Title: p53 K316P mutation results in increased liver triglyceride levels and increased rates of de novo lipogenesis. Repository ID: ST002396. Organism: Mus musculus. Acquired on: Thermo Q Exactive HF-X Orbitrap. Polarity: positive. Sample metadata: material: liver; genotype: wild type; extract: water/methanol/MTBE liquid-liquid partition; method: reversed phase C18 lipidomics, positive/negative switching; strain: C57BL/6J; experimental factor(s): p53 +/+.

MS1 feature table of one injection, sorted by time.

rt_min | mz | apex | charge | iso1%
13.33 | 980.768 | 2.8e6 | - | -
13.33 | 285.221 | 2.1e6 | - | -
13.35 | 952.747 | 2.7e7 | 1 | 45
13.35 | 973.726 | 2.3e7 | 1 | 71
13.35 | 988.833 | 1.9e7 | 1 | 93
13.35 | 1002.847 | 1.8e7 | 1 | 57
13.35 | 904.740 | 1.6e7 | - | -
13.35 | 1203.335 | 1.4e7 | 1 | 107
13.35 | 989.700 | 1.3e7 | 1 | 66
13.35 | 1202.335 | 1.0e7 | - | -
13.35 | 900.802 | 3.1e6 | - | -
13.35 | 343.296 | 2.9e6 | - | -
13.35 | 559.473 | 1.5e6 | - | -
13.38 | 939.684 | 3.0e7 | 1 | 65
13.38 | 854.723 | 2.2e7 | 1 | 45
13.38 | 660.665 | 1.1e7 | - | -
13.38 | 619.472 | 8.9e6 | 1 | 51
13.38 | 1526.008 | 8.4e6 | 1 | 98
13.38 | 517.425 | 7.9e6 | - | -
13.38 | 821.662 | 4.6e6 | - | -
13.38 | 522.460 | 4.0e6 | - | -
13.38 | 567.442 | 2.9e6 | - | -
13.38 | 874.787 | 2.9e6 | - | -
13.38 | 296.295 | 2.1e6 | - | -
13.40 | 825.697 | 2.7e7 | 1 | 62
13.40 | 897.694 | 2.5e7 | 1 | 67
13.40 | 889.668 | 2.2e7 | 1 | 64
13.40 | 847.679 | 2.1e7 | 1 | 57
13.40 | 938.820 | 2.0e7 | 1 | 79
13.40 | 952.832 | 1.7e7 | 1 | 60
13.40 | 1503.011 | 1.2e7 | - | -
13.40 | 1437.979 | 1.2e7 | 1 | 86
13.40 | 947.713 | 9.8e6 | 1 | 79
13.40 | 926.818 | 5.9e6 | - | -
13.40 | 335.258 | 3.2e6 | - | -
13.40 | 369.429 | 3.2e6 | - | -
13.42 | 548.476 | 2.3e7 | - | -
13.42 | 1494.938 | 6.2e6 | - | -
13.42 | 925.801 | 2.6e6 | - | -
13.45 | 978.849 | 3.1e7 | 1 | 75
